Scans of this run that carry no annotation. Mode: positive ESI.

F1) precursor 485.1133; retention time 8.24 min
Intense: 485.1117 | Moderate: 80.9473, 223.0633

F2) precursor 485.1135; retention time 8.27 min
Intense: 485.1141 | Moderate: 153.1279

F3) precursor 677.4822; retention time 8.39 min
Intense: 677.4813 | Moderate: 350.7602, 351.2222, 353.2654 | Faint: 231.1437, 331.2093, 350.2589, 367.1915

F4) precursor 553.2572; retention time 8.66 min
Intense: 550.6275, 553.2555 | Moderate: 80.9483, 123.0820, 193.0837, 551.6254

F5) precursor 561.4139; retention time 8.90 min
Intense: 559.1314, 561.4115 | Moderate: 283.1899, 339.2539, 559.4214

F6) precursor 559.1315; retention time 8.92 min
Intense: 559.1307 | Moderate: 357.0695 | Faint: 209.0787, 223.0622, 225.0424, 225.0664, 266.9988, 281.1735, 283.0517, 283.1881, 285.0060, 286.0074, 287.0088, 299.0645, 300.0647, 301.0561, 337.2398, 339.2523, 358.0609, 359.0635, 361.0383, 373.0998, 543.4001, 556.3281

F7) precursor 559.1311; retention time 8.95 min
Intense: 559.1320 | Moderate: 281.1764 | Faint: 80.9457, 193.0864, 223.0637, 225.0577, 226.0601, 227.0324, 271.0015, 301.0566, 337.2245, 355.0697, 357.0701, 557.3729

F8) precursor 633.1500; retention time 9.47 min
Intense: 633.1497 | Moderate: 224.0618, 355.0708, 357.0703 | Faint: 73.0491, 184.8887, 207.0325, 223.0649, 225.0595, 226.0411, 227.0443, 266.9961, 268.9893, 281.0568, 283.0494, 284.8116, 285.0106, 286.0088, 287.0013, 298.0940, 299.0699, 300.0623, 301.0551, 305.0198, 342.7716, 356.0733, 358.0737, 359.0286, 359.0646, 360.0264, 361.0267, 373.0967, 431.0890

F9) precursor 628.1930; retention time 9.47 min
Intense: 223.0636, 285.0108, 299.0618, 355.0694, 356.0711, 359.0298, 371.1007 | Moderate: 73.0473, 149.0437, 167.0533, 224.0635, 225.0446, 266.9996, 281.0511, 286.0096, 297.0846, 300.0613, 341.0166, 357.0666, 361.0278, 372.1021, 373.0859, 429.0885 | Faint: 207.0326, 226.0423, 282.0593, 283.0490, 287.0119, 298.0811, 301.0587, 303.0164, 358.0630, 360.0287, 625.0325

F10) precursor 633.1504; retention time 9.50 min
Intense: 633.1497 | Moderate: 355.0700, 357.0685 | Faint: 73.0474, 91.0567, 149.0452, 167.0554, 207.0272, 223.0619, 224.0644, 225.0596, 226.0415, 227.0437, 267.0007, 267.9948, 268.9968, 283.0482, 285.0089, 286.0109, 287.0084, 288.0096, 299.0623, 300.0604, 301.0595, 302.0622, 343.0168, 356.0658, 358.0708, 359.0293, 359.0572, 360.0446, 361.0266, 362.0288, 371.1010, 373.0965, 431.0837

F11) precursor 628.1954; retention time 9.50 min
Intense: 223.0631, 225.0450, 285.0079, 299.0630, 355.0704, 356.0686, 359.0281 | Moderate: 149.0463, 167.0546, 207.0316, 224.0656, 226.0411, 266.9985, 281.0515, 286.0096, 287.0068, 297.0824, 300.0632, 301.0611, 341.0186, 357.0667, 360.0284, 371.0990, 372.1027, 373.0915, 429.0863 | Faint: 73.0476, 227.0412, 303.0256, 358.0658, 430.0860, 625.0388

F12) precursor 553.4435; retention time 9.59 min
Intense: 550.6293, 551.6293 | Moderate: 111.0444, 163.1496, 251.1248, 298.3513, 343.2573, 355.0670

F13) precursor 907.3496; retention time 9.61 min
Intense: 907.3513 | Faint: 119.0852, 575.4448, 650.2098, 673.3840, 887.3652

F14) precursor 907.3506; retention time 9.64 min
Intense: 907.3498 | Faint: 284.8190, 342.7750, 590.3843

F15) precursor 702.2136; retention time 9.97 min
Intense: 223.0644, 285.0099, 299.0620, 355.0695, 356.0704, 359.0289, 371.1012, 429.0887 | Moderate: 73.0474, 167.0556, 224.0664, 225.0429, 226.0440, 266.9983, 281.0498, 297.0826, 300.0611, 301.0594, 341.0173, 357.0680, 360.0300, 361.0279, 372.1019, 430.0877, 431.0883, 445.1198 | Faint: 149.0447, 207.0294, 282.0495, 286.0116, 287.0138, 342.0205, 343.0104, 358.0730, 373.0829

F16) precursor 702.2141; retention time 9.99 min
Intense: 223.0634, 285.0100, 299.0621, 355.0696, 356.0716, 359.0289, 371.1013, 429.0912 | Moderate: 73.0482, 149.0471, 167.0556, 224.0658, 225.0432, 267.0029, 281.0511, 286.0094, 297.0821, 300.0625, 301.0590, 341.0180, 342.0199, 357.0683, 358.0699, 360.0296, 361.0225, 372.1005, 373.0962, 430.0944, 431.0859, 445.1170 | Faint: 147.0660, 207.0322, 239.0938, 282.0495, 287.0121, 343.0148

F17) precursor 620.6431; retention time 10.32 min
Intense: 475.9928, 477.9895, 540.0061, 558.0157 | Moderate: 289.9438, 290.9275, 331.9547, 351.9601, 353.9568, 393.9702, 413.9786, 415.9724, 455.9884, 457.9839, 541.0107 | Faint: 125.9918, 269.9369, 274.9326, 291.9379, 292.9223, 311.9502, 333.9515, 373.9635, 395.9683, 416.9598, 476.9954, 602.0266

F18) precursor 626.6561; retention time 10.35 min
Intense: 623.0298, 624.0339 | Moderate: 190.9039, 285.0121, 355.0709, 476.9983, 541.0056, 542.0035, 559.0229, 560.0128, 622.0256, 625.0390 | Faint: 245.9406, 248.9777, 269.9426, 287.9507, 332.9551, 416.9731, 477.9961, 478.9897, 479.9888, 540.0048, 622.9586, 623.9469

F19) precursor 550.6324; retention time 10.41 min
Intense: 142.9391, 550.6307 | Faint: 251.1250

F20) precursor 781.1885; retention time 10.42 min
Intense: 781.1863 | Moderate: 223.0636, 299.0645, 355.0699, 356.0700, 357.0705, 360.0277 | Faint: 150.0509, 167.0567, 207.0319, 224.0622, 225.0570, 281.0508, 283.0463, 285.0097, 286.0182, 287.0150, 298.0795, 300.0632, 301.0586, 302.0571, 341.0207, 342.0166, 343.0197, 344.9790, 358.0658, 359.0313, 361.0251, 371.1023, 372.1038, 373.0981, 417.0301, 429.0945, 430.0920, 431.0694, 447.1114

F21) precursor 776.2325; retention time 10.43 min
Intense: 223.0631, 285.0105, 299.0630, 355.0699, 356.0711, 359.0282, 371.1002, 429.0893 | Moderate: 73.0476, 149.0452, 167.0560, 224.0634, 225.0428, 281.0507, 300.0631, 341.0165, 357.0682, 360.0287, 361.0290, 372.1002, 373.1035, 415.0347, 430.0883, 431.0861, 445.1200 | Faint: 239.0935, 266.9980, 286.0056, 287.0077, 297.0816, 298.0857, 301.0562, 342.0252, 358.0652, 374.0916, 447.1108

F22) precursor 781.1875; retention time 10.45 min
Intense: 781.1868 | Moderate: 223.0646, 299.0630, 355.0711, 356.0701, 357.0696 | Faint: 167.0547, 224.0663, 225.0414, 225.0644, 226.0434, 281.0518, 283.0555, 285.0115, 286.0090, 287.0100, 300.0616, 301.0591, 302.0637, 341.0183, 342.0138, 343.0153, 344.0142, 358.0686, 359.0293, 360.0280, 361.0276, 371.1029, 372.1055, 373.0982, 374.0970, 429.0863, 430.0871, 431.0876, 432.0847, 447.1291

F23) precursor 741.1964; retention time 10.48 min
Intense: 167.0553, 239.0959, 281.0494, 299.0612, 300.0620, 301.0586, 344.9763, 355.0699, 359.0284 | Moderate: 147.0653, 149.0437, 163.9113, 164.9235, 207.0364, 221.0814, 225.0410, 226.0472, 241.0913, 283.0521, 285.0055, 295.1068, 326.9666, 341.0132, 342.0194, 345.9738, 356.0615, 360.0322, 361.0233, 415.0368, 416.0403, 429.0929

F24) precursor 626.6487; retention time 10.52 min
Intense: 623.0297, 624.0328 | Moderate: 80.9481, 190.9037, 331.9435, 416.9670, 478.0001, 478.9935, 540.0099, 541.0119, 542.0154, 622.0276, 625.0372 | Faint: 124.0908, 289.9423, 332.9596, 355.0734, 393.9684, 394.9750, 396.9688, 414.9793, 455.9863, 479.9940, 559.0251

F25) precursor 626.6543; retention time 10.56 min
Intense: 623.0353, 624.0347 | Moderate: 190.9038, 355.0695, 416.9744, 477.9962, 541.0144, 542.0114, 625.0421 | Faint: 124.0892, 285.0166, 456.9927, 478.9925, 540.0100, 559.0242, 560.0282, 622.0266

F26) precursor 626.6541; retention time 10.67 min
Intense: 623.0326, 624.0346 | Moderate: 190.9031, 355.0693, 478.9937, 479.9984, 541.0112, 542.0077, 560.0189, 625.0356 | Faint: 225.0498, 299.0641, 395.9721, 413.9806, 477.0016, 477.9998, 539.9924, 622.0314, 622.9285

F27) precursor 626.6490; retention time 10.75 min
Intense: 623.0306, 624.0314 | Moderate: 299.0569, 355.0703, 456.9894, 476.9869, 477.9871, 478.9985, 541.0077, 542.0095, 559.0225, 622.0302, 623.9642, 625.0358 | Faint: 123.0427, 125.9918, 223.0652, 237.1089, 291.9412, 395.9635, 415.9728, 455.9753, 475.9904, 479.9934, 560.0272

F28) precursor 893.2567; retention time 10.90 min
Intense: 299.0623, 355.0708, 356.0707, 357.0686, 359.0287, 371.1013, 429.0890 | Moderate: 149.0451, 221.0841, 223.0633, 239.0938, 281.0508, 285.0091, 297.0847, 341.0164, 372.1013, 373.0973, 415.0393, 430.0874, 431.0872, 445.1213, 447.1142 | Faint: 73.0465, 91.0586, 147.0659, 167.0548, 197.0756, 225.0412, 227.0393, 298.0847, 300.0581, 301.0595, 360.0327, 361.0212, 416.0439, 503.1111

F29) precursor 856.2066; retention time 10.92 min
Intense: 355.0725, 356.0723, 357.0670, 856.2025 | Moderate: 91.0594, 167.0546, 190.9011, 223.0646, 225.0634, 239.0889, 241.0909, 266.9966, 285.0107, 286.0088, 287.0089, 299.0634, 300.0666, 301.0602, 343.0184, 358.0690, 359.0277, 359.0665, 360.0270, 360.0679, 361.0289, 362.0095, 371.1022, 372.1015, 373.0871, 374.0933, 376.0993, 430.0913, 431.0928, 432.0823 | Faint: 224.0641, 302.0577

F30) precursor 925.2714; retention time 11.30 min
Intense: 299.0633, 355.0702, 356.0713, 357.0681, 359.0295, 371.1001, 429.0874 | Moderate: 223.0634, 224.0663, 239.0934, 281.0502, 285.0110, 297.0800, 300.0629, 301.0579, 341.0171, 358.0675, 360.0309, 361.0270, 372.1017, 373.0974, 430.0872, 431.0866, 445.1175, 446.1201 | Faint: 149.0460, 167.0542, 225.0466, 267.0001, 286.0125, 342.0192, 415.0407, 432.0938, 447.1117, 503.1074

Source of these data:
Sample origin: Homo sapiens
MS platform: maXis
Extract: ethanol-water (9:1)
Material: blood plasma
Clinical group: AIDS
Method: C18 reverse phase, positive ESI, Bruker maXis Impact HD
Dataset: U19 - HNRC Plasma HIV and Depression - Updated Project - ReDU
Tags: HNRC, Plasma, HIV, Depression
